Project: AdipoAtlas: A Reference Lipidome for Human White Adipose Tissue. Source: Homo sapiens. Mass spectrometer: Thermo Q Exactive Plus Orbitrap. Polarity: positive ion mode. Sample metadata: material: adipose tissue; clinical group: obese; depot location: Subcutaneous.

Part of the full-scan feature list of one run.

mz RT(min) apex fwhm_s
214.095 12.26 4.5e5 32
276.196 12.26 2.6e5 10
214.085 12.27 5.8e5 11
202.109 12.43 8.6e5 50
233.151 12.43 7.2e5 26
166.098 12.43 3.3e5 62
193.145 12.43 2.4e5 3
195.088 12.43 2.2e5 34
209.103 12.43 2.1e5 56
191.093 12.44 2.3e5 52
214.085 12.54 5.0e5 6
214.095 12.54 4.7e5 12
179.093 12.55 1.0e6 66
183.124 12.55 4.2e5 76
164.118 12.55 3.8e5 53
214.108 12.58 3.2e5 43
174.078 12.58 3.0e5 46
187.098 12.63 2.3e5 15
279.159 12.66 8.1e5 419
276.196 12.66 2.8e5 10
230.140 12.73 2.2e5 16
242.115 12.73 2.2e5 58
214.084 12.76 5.0e5 12
214.084 12.78 5.9e5 14
214.095 12.80 4.2e5 7
193.145 12.80 3.0e5 3
197.103 12.80 2.4e5 51
167.129 12.81 2.0e6 26
194.140 12.81 1.4e6 20
206.140 12.81 1.2e6 9
155.129 12.81 1.1e6 26
169.108 12.81 8.2e5 40
169.145 12.81 7.3e5 24
181.145 12.81 7.0e5 3
208.156 12.81 6.4e5 9
221.151 12.81 4.6e5 20
235.167 12.81 4.4e5 3
156.113 12.81 4.4e5 16
150.103 12.81 4.2e5 50
154.134 12.81 4.0e5 7
244.131 12.81 2.8e5 33
185.103 12.81 2.5e5 36
182.140 12.81 2.2e5 7
222.171 12.81 2.1e5 3
161.082 12.84 1.1e6 45
167.093 12.84 1.0e6 78
152.082 12.84 5.4e5 35
270.146 12.84 2.8e5 20
218.104 12.84 2.3e5 36
164.093 12.87 6.8e5 76
184.108 12.87 2.5e5 75
234.135 12.87 2.3e5 9
182.093 12.87 2.2e5 27
196.119 12.87 2.1e5 9
177.114 12.88 1.2e6 35
231.135 12.88 8.7e5 57
215.104 12.88 4.9e5 44
189.114 12.88 4.7e5 29
200.093 12.88 3.5e5 20
241.120 12.88 2.5e5 59
276.196 12.90 2.3e5 10
158.154 12.91 1.6e6 177
191.129 12.96 5.2e5 20
156.077 12.96 4.6e5 59
152.101 12.96 4.5e5 34
193.145 12.96 3.3e5 7
260.162 12.96 2.8e5 20
274.177 12.96 2.4e5 26
207.124 12.96 2.2e5 13
197.140 12.96 2.2e5 9
187.098 12.97 2.4e5 11
276.196 12.97 2.2e5 3
204.088 12.99 2.3e5 10
165.077 13.02 9.3e5 66
169.086 13.02 2.4e5 196
214.085 13.02 4.4e5 17
164.101 13.02 3.6e5 24
177.077 13.02 2.7e5 50
187.098 13.02 2.4e5 8
164.082 13.02 2.1e5 63
276.196 13.05 2.4e5 8
179.129 13.13 1.1e6 7
175.098 13.13 8.8e5 35
154.098 13.13 8.5e5 67
216.124 13.13 4.9e5 33
245.151 13.13 3.9e5 7
168.113 13.13 3.9e5 67
247.167 13.13 3.3e5 4
222.135 13.13 3.1e5 18
166.134 13.13 2.6e5 4
173.082 13.13 2.3e5 7
190.109 13.20 2.1e6 57
176.093 13.20 1.8e6 85
188.093 13.20 7.3e5 78
203.104 13.20 4.4e5 27
243.135 13.20 4.3e5 38
193.108 13.20 4.1e5 78
256.130 13.20 3.9e5 7
220.119 13.20 3.5e5 7
192.088 13.20 2.5e5 58
214.108 13.20 2.5e5 10
227.104 13.20 2.4e5 16
179.112 13.20 2.3e5 9
168.077 13.20 2.2e5 35
224.114 13.20 2.2e5 27
214.095 13.21 4.5e5 12
170.027 13.29 2.9e5 148
214.108 13.29 2.2e5 6
223.096 13.36 5.9e5 152
214.095 13.37 4.3e5 6
276.196 13.37 2.5e5 16
187.098 13.39 2.2e5 9
276.196 13.42 2.3e5 3
162.103 13.44 2.7e5 26
214.108 13.44 2.5e5 8
214.084 13.53 4.8e5 3
214.095 13.53 3.2e5 5
276.196 13.53 2.4e5 9
151.097 13.54 2.7e5 123
187.098 13.71 2.4e5 2
214.096 13.73 3.3e5 7
164.093 13.76 4.8e5 24
152.101 13.84 3.6e5 12
193.145 13.84 2.6e5 8
201.072 13.87 1.1e6 22
215.095 13.90 2.3e5 4
163.098 13.92 2.4e6 18
214.095 13.92 5.0e5 3
201.072 13.93 1.3e6 4
218.010 13.94 5.3e5 19
158.978 13.96 5.8e5 19
214.084 13.96 5.5e5 17
218.010 13.98 6.9e5 4
165.114 13.99 1.4e6 4
152.101 13.99 2.2e5 7
176.093 14.00 7.3e5 3
206.140 14.00 5.1e5 17
210.058 14.03 1.1e6 186
176.093 14.03 9.9e5 6
158.978 14.04 6.6e5 5
233.915 14.04 3.0e5 35
218.010 14.05 5.5e5 2
215.096 14.07 2.2e5 3
211.012 14.08 1.0e6 8
165.114 14.10 1.6e6 18
176.093 14.13 8.4e5 3
158.978 14.16 7.4e5 3
198.997 14.17 2.3e5 5
159.976 14.21 2.2e5 7
198.997 14.21 2.1e5 6
159.976 14.24 2.3e5 6
198.997 14.26 2.7e5 7
199.189 14.28 1.1e6 45
176.983 14.29 1.6e6 45
218.010 14.29 6.5e5 20
214.084 14.32 5.6e5 6
158.978 14.33 8.3e5 9
223.096 14.34 5.3e5 10
165.114 14.35 1.6e6 7
201.072 14.35 1.4e6 28
176.093 14.35 1.1e6 15
214.095 14.35 5.4e5 6
214.085 14.39 4.6e5 8
202.994 14.43 2.0e6 55
214.085 14.44 4.6e5 6
198.997 14.44 2.4e5 12
176.983 14.46 1.6e6 5
214.084 14.46 5.8e5 12
218.010 14.49 7.3e5 11
165.114 14.50 1.5e6 4
163.098 14.51 2.1e6 2
162.969 14.52 1.4e6 52
159.976 14.52 2.2e5 3
163.098 14.54 2.4e6 4
165.114 14.54 1.8e6 3
177.114 14.54 7.8e5 7
206.140 14.54 5.6e5 3
164.967 14.56 6.4e5 58
223.096 14.57 5.5e5 13
198.997 14.57 2.5e5 15
165.114 14.59 1.8e6 3
206.140 14.59 6.4e5 3
163.098 14.60 2.0e6 13
201.002 14.60 4.5e5 53
218.010 14.62 7.1e5 5
161.968 14.63 1.1e6 49
201.072 14.64 1.5e6 34
214.085 14.64 5.4e5 21
165.114 14.68 1.5e6 5
176.093 14.68 7.3e5 5
158.978 14.71 8.4e5 12
213.020 14.71 2.2e5 4
161.968 14.72 1.1e6 18
201.002 14.72 3.8e5 6
211.012 14.73 1.1e6 40
199.189 14.75 1.1e6 20
165.114 14.76 1.2e6 4
223.096 14.76 5.3e5 16
165.114 14.81 2.0e6 2
177.113 14.81 6.9e5 4
